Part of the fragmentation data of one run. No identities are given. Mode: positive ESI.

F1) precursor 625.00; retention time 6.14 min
240.1751 21
242.1910 11
254.1927 15
256.2061 12
437.3407 25
455.3514 100
456.3551 31
473.3619 41
474.3656 12
506.3562 33

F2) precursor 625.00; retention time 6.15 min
240.1749 17
254.1923 13
437.3409 25
455.3516 100
456.3546 30
457.3632 10
473.3621 42
474.3658 13
506.3560 19
613.3719 10

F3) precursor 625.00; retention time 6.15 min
240.1748 22
242.1911 12
254.1918 17
437.3409 26
455.3513 100
456.3547 30
457.3633 12
473.3618 44
474.3654 13
619.4341 15

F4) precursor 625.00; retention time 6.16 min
240.1750 31
242.1909 22
254.1918 23
256.2056 16
258.2216 19
437.3405 26
455.3512 100
456.3549 30
473.3622 43
619.4377 37

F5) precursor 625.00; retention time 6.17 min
240.1745 50
242.1906 59
254.1926 46
256.2059 30
258.2212 38
455.3513 100
456.3541 30
473.3617 44
619.4382 99
620.4412 32

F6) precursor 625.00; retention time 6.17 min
114.0918 22
213.1516 23
240.1752 38
242.1912 63
254.1927 41
256.2062 26
258.2223 34
455.3517 40
619.4406 100
620.4432 33

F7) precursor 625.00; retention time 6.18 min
213.1514 27
240.1749 43
242.1909 72
254.1923 54
256.2059 32
258.2219 46
351.2135 32
439.3571 27
619.4395 100
620.4421 33

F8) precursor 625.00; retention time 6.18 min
114.0917 44
240.1752 73
242.1910 94
254.1920 93
256.2060 52
258.2217 76
351.2137 50
433.2774 40
439.3563 44
619.4397 100

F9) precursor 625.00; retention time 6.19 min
240.1751 72
242.1907 77
252.1746 45
254.1912 100
256.2053 49
258.2219 81
351.2139 51
439.3575 49
461.1418 58
619.4399 55

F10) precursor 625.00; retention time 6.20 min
91.0542 58
240.1753 75
242.1908 90
252.1754 60
254.1907 100
256.2060 58
258.2218 97
329.1366 78
381.1306 64
461.1420 84

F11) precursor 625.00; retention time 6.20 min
91.0543 52
240.1753 60
242.1910 70
252.1747 54
254.1907 74
256.2058 44
258.2218 76
329.1361 100
381.1310 74
461.1414 76

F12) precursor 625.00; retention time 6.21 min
91.0542 45
240.1751 48
242.1908 54
252.1751 43
254.1906 50
256.2059 32
258.2218 57
329.1361 100
381.1310 77
461.1414 65

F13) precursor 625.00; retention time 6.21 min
91.0542 47
240.1753 46
242.1909 51
252.1751 37
254.1908 39
258.2213 48
270.2217 31
329.1361 100
381.1308 79
461.1416 65

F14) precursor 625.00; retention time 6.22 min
91.0543 43
240.1748 44
242.1911 50
252.1751 35
254.1909 41
258.2220 52
270.2220 39
329.1364 100
381.1309 72
461.1422 74

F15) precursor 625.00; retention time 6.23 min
91.0544 40
240.1753 51
242.1913 53
252.1748 37
254.1913 59
258.2220 62
270.2219 60
329.1366 100
381.1314 59
461.1425 89

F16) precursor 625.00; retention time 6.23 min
240.1750 57
242.1910 49
252.1752 43
254.1910 79
258.2218 70
270.2220 76
329.1363 81
351.2143 39
461.1419 100
619.4395 69

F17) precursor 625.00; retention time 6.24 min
238.1590 63
240.1747 50
252.1743 46
254.1906 71
258.2218 75
270.2217 68
329.1359 43
351.2133 50
461.1416 100
619.4391 87

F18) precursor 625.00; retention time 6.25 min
222.1279 44
238.1598 99
240.1750 48
252.1749 49
254.1908 64
258.2216 78
270.2215 59
351.2140 53
461.1418 100
619.4399 80

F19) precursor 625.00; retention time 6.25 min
222.1281 68
238.1596 99
240.1753 47
242.1905 47
252.1753 53
254.1908 57
258.2221 74
351.2139 52
461.1418 100
619.4404 49

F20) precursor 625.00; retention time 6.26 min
152.1072 41
222.1282 100
238.1598 84
240.1749 53
242.1904 61
252.1755 59
254.1905 60
258.2221 73
351.2138 49
461.1420 92

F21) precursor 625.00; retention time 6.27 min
124.1123 49
152.1072 100
222.1279 83
240.1752 42
242.1908 40
252.1768 41
254.1908 66
258.2221 52
292.1887 50
461.1416 51

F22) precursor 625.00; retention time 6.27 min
124.1124 48
152.1072 100
222.1283 49
240.1759 26
252.1768 31
254.1907 51
258.2218 34
292.1888 49
461.1423 27
485.1784 47

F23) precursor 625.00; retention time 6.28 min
124.1123 46
152.1073 100
222.1281 37
240.1772 23
252.1765 32
254.1906 54
258.2221 35
268.2063 23
292.1888 53
485.1782 81

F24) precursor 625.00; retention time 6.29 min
124.1123 32
152.1071 70
222.1280 29
252.1771 28
254.1909 50
258.2220 33
268.2065 25
292.1890 41
485.1783 100
571.1789 28

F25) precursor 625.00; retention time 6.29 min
152.1071 36
222.1282 26
240.1798 24
254.1907 43
258.2220 33
268.2063 26
292.1884 25
353.2294 34
485.1780 100
571.1787 30

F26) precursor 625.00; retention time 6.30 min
222.1283 40
240.1784 37
242.1909 51
254.1908 50
258.2218 47
268.2067 58
353.2293 62
463.2775 30
485.1786 100
571.1789 38

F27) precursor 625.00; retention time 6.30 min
149.0235 35
222.1281 42
240.1763 41
242.1910 70
254.1909 45
258.2218 54
268.2065 100
353.2290 67
453.1160 34
485.1787 56

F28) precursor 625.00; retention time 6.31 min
149.0236 28
222.1280 31
240.1757 29
242.1909 56
254.1908 31
258.2220 44
268.2064 100
270.2213 27
353.2293 60
453.1158 29

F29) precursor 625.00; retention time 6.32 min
149.0237 27
222.1281 29
240.1755 28
242.1909 50
254.1908 36
258.2221 60
268.2065 100
270.2215 30
353.2295 79
361.2856 36

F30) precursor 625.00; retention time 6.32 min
240.1752 25
242.1908 37
254.1907 42
258.2216 73
268.2061 63
270.2208 31
353.2292 100
361.2848 37
369.1946 34
380.1834 40

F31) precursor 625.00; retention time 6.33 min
242.1911 22
254.1905 37
258.2219 67
266.1919 21
268.2060 27
270.2215 23
353.2296 100
369.1949 33
380.1832 57
381.1922 22

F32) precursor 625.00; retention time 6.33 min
149.0238 22
254.1909 37
258.2220 68
266.1914 24
270.2222 22
353.2296 100
354.2337 20
369.1952 35
380.1836 92
381.1912 28

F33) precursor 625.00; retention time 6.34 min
121.0286 24
149.0236 44
254.1909 31
258.2220 49
266.1914 24
353.2293 71
369.1952 24
380.1831 100
381.1883 25
493.1684 27

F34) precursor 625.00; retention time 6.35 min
121.0286 41
149.0236 85
207.0655 30
254.1906 26
258.2219 38
353.2291 39
380.1832 100
381.1883 24
395.0739 46
493.1681 35

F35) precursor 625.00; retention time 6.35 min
121.0286 43
149.0235 100
207.0656 34
254.1907 16
258.2219 20
265.1072 16
380.1833 60
395.0736 85
439.3568 21
493.1681 29

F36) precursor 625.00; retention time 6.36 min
121.0287 39
149.0235 96
207.0654 30
254.1910 13
258.2215 14
380.1833 31
395.0735 100
396.0769 20
439.3566 30
493.1683 24

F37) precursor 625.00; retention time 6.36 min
121.0286 34
149.0236 87
151.0327 12
207.0656 26
258.2221 12
380.1837 13
395.0735 100
396.0775 19
439.3570 34
493.1683 19

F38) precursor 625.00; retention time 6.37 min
121.0286 37
149.0235 95
151.0327 26
207.0655 27
254.1909 16
353.2294 21
395.0736 100
396.0770 19
439.3571 42
493.1682 19

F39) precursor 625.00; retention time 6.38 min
121.0285 38
149.0237 100
151.0329 56
207.0657 27
254.1910 25
258.2220 25
353.2296 44
395.0740 76
431.0764 28
439.3570 50

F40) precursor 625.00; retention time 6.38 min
149.0235 100
151.0328 97
222.1280 53
236.1439 40
254.1907 43
258.2217 48
353.2291 71
395.0737 51
431.0764 48
439.3572 63

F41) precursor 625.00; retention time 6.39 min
149.0236 69
151.0330 100
222.1282 75
236.1437 68
254.1911 59
258.2221 66
270.2219 47
353.2293 62
431.0761 49
439.3574 70

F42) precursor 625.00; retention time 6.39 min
149.0239 44
151.0328 67
222.1278 77
236.1437 100
254.1911 67
258.2220 75
270.2221 57
439.3570 74
455.2250 55
493.1689 66

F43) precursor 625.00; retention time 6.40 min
222.1278 55
236.1438 100
252.1753 43
254.1908 62
258.2220 70
265.1077 40
270.2221 52
439.3576 54
455.2256 68
493.1682 91

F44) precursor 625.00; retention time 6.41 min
236.1438 76
252.1751 37
254.1908 47
258.2220 57
265.1075 40
270.2221 42
272.2375 43
441.2101 43
455.2253 52
493.1684 100

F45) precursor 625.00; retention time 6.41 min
236.1435 55
252.1747 34
254.1910 39
258.2219 49
265.1075 41
270.2216 37
272.2375 57
441.2096 42
470.3623 38
493.1680 100

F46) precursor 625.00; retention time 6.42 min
236.1437 46
252.1751 30
254.1908 36
258.2221 51
265.1072 41
270.2219 39
272.2376 71
441.2097 33
470.3622 50
493.1685 100

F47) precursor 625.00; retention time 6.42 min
236.1438 33
252.1749 28
254.1907 39
258.2220 58
265.1079 45
266.1910 25
270.2220 48
272.2377 82
470.3612 55
493.1683 100

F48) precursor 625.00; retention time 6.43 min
252.1751 33
254.1907 49
258.2220 73
265.1076 46
266.1910 36
270.2218 60
272.2374 100
469.3313 43
470.3586 59
493.1684 99

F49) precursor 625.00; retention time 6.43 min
240.1753 44
254.1911 62
258.2219 89
265.1074 40
266.1910 47
270.2217 69
272.2375 100
469.3309 52
470.3546 44
493.1680 77

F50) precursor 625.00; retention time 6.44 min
240.1748 60
252.1753 40
254.1909 68
258.2221 100
266.1915 52
270.2217 71
272.2375 92
351.2140 46
469.3310 46
493.1676 56

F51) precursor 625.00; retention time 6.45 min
240.1749 65
252.1753 43
254.1908 66
256.2070 33
258.2222 100
266.1919 50
270.2215 68
272.2376 69
351.2143 53
493.1685 42

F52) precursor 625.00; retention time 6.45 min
240.1749 64
252.1751 45
254.1909 66
258.2219 100
266.1913 41
270.2222 69
272.2374 52
351.2140 63
437.3413 41
493.1683 46

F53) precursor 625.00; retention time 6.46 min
240.1747 56
252.1752 44
254.1907 65
258.2219 100
270.2218 68
272.2375 48
351.2140 72
437.3414 59
455.3518 37
493.1679 50

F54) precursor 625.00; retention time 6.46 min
240.1751 44
252.1752 39
254.1909 72
258.2221 100
268.2061 39
270.2219 70
272.2377 50
351.2136 68
437.3409 68
493.1676 54

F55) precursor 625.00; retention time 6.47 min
240.1755 40
254.1908 79
258.2220 100
268.2063 39
270.2222 73
272.2377 50
351.2141 74
437.3413 55
493.1685 54
571.1790 49

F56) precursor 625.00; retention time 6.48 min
182.1173 37
254.1908 80
258.2220 100
266.1920 38
268.2061 39
270.2219 73
272.2371 45
351.2143 76
493.1689 45
571.1788 71

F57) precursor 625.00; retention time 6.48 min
254.1909 81
258.2223 100
266.1917 38
268.2068 36
270.2219 76
272.2376 37
351.2143 70
455.2250 36
569.1271 53
571.1784 79

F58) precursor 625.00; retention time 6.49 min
254.1910 89
258.2218 100
266.1914 43
268.2069 40
270.2222 82
329.1367 48
351.2139 60
455.2252 95
569.1270 62
571.1772 60

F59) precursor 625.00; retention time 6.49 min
149.0236 28
254.1908 59
258.2218 61
266.1916 27
270.2218 52
329.1360 44
351.2133 28
439.3564 32
455.2246 100
569.1262 35

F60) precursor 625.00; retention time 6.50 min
149.0234 28
207.0654 25
240.1748 23
254.1908 48
258.2215 49
270.2214 46
329.1358 48
455.2245 100
456.2277 22
461.1416 23

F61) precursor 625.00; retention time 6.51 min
149.0239 42
207.0662 31
240.1752 32
254.1912 57
258.2224 54
265.1079 32
270.2221 57
329.1364 64
455.2256 100
461.1420 36

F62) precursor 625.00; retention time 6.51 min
149.0236 63
207.0659 46
240.1752 47
254.1909 86
258.2217 79
265.1076 50
270.2220 82
329.1363 100
455.2253 85
461.1423 63

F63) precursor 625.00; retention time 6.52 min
149.0236 64
207.0654 48
254.1908 97
258.2217 81
265.1070 48
266.1912 45
270.2214 81
272.2370 42
329.1361 100
461.1422 67

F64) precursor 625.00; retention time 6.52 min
149.0237 55
207.0655 50
254.1910 100
258.2221 78
265.1074 52
266.1917 48
270.2219 81
313.1054 44
329.1367 84
461.1422 67

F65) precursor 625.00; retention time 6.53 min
149.0237 63
207.0657 64
254.1911 100
258.2220 86
265.1072 62
266.1915 48
270.2221 85
280.2066 89
329.1368 54
461.1421 87

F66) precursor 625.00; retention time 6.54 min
149.0236 45
207.0655 48
254.1914 54
256.2065 31
258.2219 52
265.1076 50
270.2221 51
280.2066 100
453.3361 29
461.1419 76

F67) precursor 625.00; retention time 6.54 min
149.0233 39
207.0651 45
254.1912 40
256.2060 23
258.2217 42
265.1072 53
270.2217 40
272.2372 23
280.2062 100
461.1415 83

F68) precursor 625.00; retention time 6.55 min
149.0236 40
207.0655 48
252.1754 25
254.1909 36
258.2219 37
265.1074 61
270.2220 39
272.2371 23
280.2062 89
461.1416 100

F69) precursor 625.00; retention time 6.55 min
149.0237 36
207.0656 45
252.1752 23
254.1911 34
258.2217 30
265.1077 59
270.2216 34
280.2064 55
461.1418 100
462.1458 21

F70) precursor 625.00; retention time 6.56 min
149.0236 34
207.0655 43
254.1909 32
258.2219 30
265.1072 58
268.2063 23
270.2213 33
272.2371 21
280.2062 31
461.1417 100

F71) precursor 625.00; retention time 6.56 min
149.0235 35
207.0657 50
254.1911 35
258.2219 31
265.1075 60
268.2064 28
270.2217 37
272.2373 25
461.1418 100
569.1265 39

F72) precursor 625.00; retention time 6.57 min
149.0235 41
207.0655 55
254.1910 38
258.2218 36
265.1072 61
270.2214 40
272.2378 32
461.1415 100
464.2617 39
569.1263 63

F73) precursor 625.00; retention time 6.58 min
149.0235 41
207.0655 55
254.1913 38
258.2219 34
265.1074 61
270.2216 37
373.2196 34
461.1419 100
464.2618 46
569.1261 59

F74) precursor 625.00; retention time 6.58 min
149.0234 40
207.0654 54
254.1918 40
258.2216 32
265.1072 60
270.2217 34
373.2191 33
461.1415 100
464.2615 33
569.1266 44

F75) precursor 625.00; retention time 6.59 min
149.0235 34
207.0654 45
254.1936 37
265.1073 58
270.2215 29
282.2219 55
373.2192 30
416.3155 37
461.1415 100
620.4242 41

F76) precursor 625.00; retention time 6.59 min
149.0233 32
207.0655 40
254.1976 43
265.1071 59
270.2213 27
282.2218 84
373.2188 31
416.3156 41
461.1416 100
620.4241 48

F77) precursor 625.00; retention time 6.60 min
149.0235 29
207.0654 37
254.2001 47
265.1073 61
270.2214 29
282.2220 100
373.2192 34
416.3155 35
461.1413 99
620.4234 43

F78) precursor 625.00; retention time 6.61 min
207.0654 40
252.1756 37
254.2002 51
265.1076 61
270.2218 34
272.2373 37
282.2222 95
373.2197 38
461.1419 100
620.4251 34

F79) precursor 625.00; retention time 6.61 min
207.0656 43
236.1436 50
252.1751 51
254.1972 54
265.1075 61
270.2216 42
272.2372 53
282.2221 70
373.2193 44
461.1417 100

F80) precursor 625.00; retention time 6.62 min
207.0660 50
236.1439 71
252.1752 63
254.1932 65
265.1077 63
266.1915 53
270.2217 55
272.2373 80
373.2198 53
461.1421 100

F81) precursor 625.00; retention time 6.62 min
207.0655 56
236.1437 80
252.1751 65
254.1911 79
265.1076 63
266.1913 75
270.2218 72
272.2370 98
373.2191 57
461.1415 100

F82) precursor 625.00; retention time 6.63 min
207.0654 48
236.1437 62
254.1909 86
258.2216 59
265.1070 54
266.1913 88
270.2219 69
272.2375 100
461.1419 88
620.4238 83

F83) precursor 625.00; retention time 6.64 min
207.0657 46
254.1903 78
258.2218 53
265.1073 55
266.1920 95
268.2065 47
270.2220 64
272.2372 91
461.1419 88
620.4234 100

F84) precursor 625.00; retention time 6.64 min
254.1907 77
258.2217 52
265.1077 59
266.1924 96
268.2066 55
270.2218 69
272.2375 89
461.1422 100
507.3401 50
620.4241 86

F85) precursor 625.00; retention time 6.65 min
254.1909 72
258.2215 52
265.1071 57
266.1932 85
268.2068 68
270.2217 65
272.2373 80
461.1420 100
507.3396 79
620.4237 56

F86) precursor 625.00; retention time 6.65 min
254.1909 67
258.2219 51
265.1077 60
266.1943 78
268.2066 84
270.2219 73
272.2376 88
284.2353 57
461.1422 100
507.3405 88

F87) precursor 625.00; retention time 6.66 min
254.1913 74
266.1938 71
268.2067 89
270.2219 78
272.2376 100
284.2360 61
303.1682 66
447.2929 63
461.1424 89
507.3401 69

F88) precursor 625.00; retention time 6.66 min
254.1911 71
266.1936 54
268.2067 76
270.2219 68
272.2374 100
284.2366 45
303.1680 78
421.3465 58
447.2923 73
461.1422 52

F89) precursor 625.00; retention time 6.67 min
254.1909 63
258.2213 29
266.1931 37
268.2064 51
270.2220 52
272.2377 100
284.2373 32
303.1674 63
421.3459 36
447.2922 72

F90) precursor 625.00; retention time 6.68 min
254.1912 53
266.1922 26
268.2061 31
270.2223 40
272.2377 100
284.2368 24
303.1677 41
375.3004 23
447.2922 65
557.2210 30

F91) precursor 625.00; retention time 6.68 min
254.1908 43
266.1920 22
268.2065 27
270.2217 33
272.2376 100
284.2367 22
303.1659 25
375.3003 30
447.2928 71
557.2204 32

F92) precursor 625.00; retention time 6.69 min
254.1911 39
266.1915 22
268.2065 25
270.2220 36
272.2377 100
282.2220 40
284.2368 22
375.3006 38
447.2929 90
557.2210 32

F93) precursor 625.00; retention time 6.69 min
254.1909 30
258.2224 19
268.2067 22
270.2217 31
272.2377 79
282.2222 52
284.2368 23
375.3003 30
447.2930 100
448.2954 22

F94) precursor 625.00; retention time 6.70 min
254.1912 25
266.1924 18
268.2067 18
270.2218 26
272.2374 57
282.2218 43
284.2371 23
447.2931 100
448.2940 24
465.2928 32

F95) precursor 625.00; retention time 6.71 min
242.1908 18
254.1910 23
270.2217 21
272.2375 43
282.2217 27
284.2370 19
353.2293 17
447.2925 100
448.2943 23
465.2929 40

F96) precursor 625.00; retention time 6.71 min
242.1911 20
254.1913 21
270.2216 18
272.2372 36
282.2218 16
284.2369 19
353.2291 17
447.2924 100
448.2945 23
465.2928 37

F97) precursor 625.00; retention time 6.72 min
242.1908 20
254.1910 18
266.1914 14
268.2065 15
270.2218 16
272.2375 31
284.2366 16
447.2927 100
448.2955 23
465.2933 22

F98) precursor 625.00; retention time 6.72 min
242.1905 17
254.1913 17
266.1911 13
268.2059 19
270.2213 14
272.2374 28
284.2370 16
447.2925 100
448.2961 24
465.2925 11

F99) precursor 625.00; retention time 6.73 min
242.1908 14
254.1915 14
256.2063 9
266.1916 14
268.2061 26
270.2209 13
272.2373 26
284.2374 15
447.2924 100
448.2962 22

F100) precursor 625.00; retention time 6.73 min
242.1904 12
254.1905 13
256.2063 11
266.1914 17
268.2063 36
270.2209 14
272.2377 27
284.2370 15
447.2928 100
448.2962 22

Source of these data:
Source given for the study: cover crops
Preparation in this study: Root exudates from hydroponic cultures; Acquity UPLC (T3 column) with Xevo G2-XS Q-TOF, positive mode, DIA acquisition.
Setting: hydroponic
Method: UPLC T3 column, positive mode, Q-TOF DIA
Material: root exudate
Study: CoverCrop RootExudates LCMS/MS DIA
Tags: cover crops, root exudates
Accession: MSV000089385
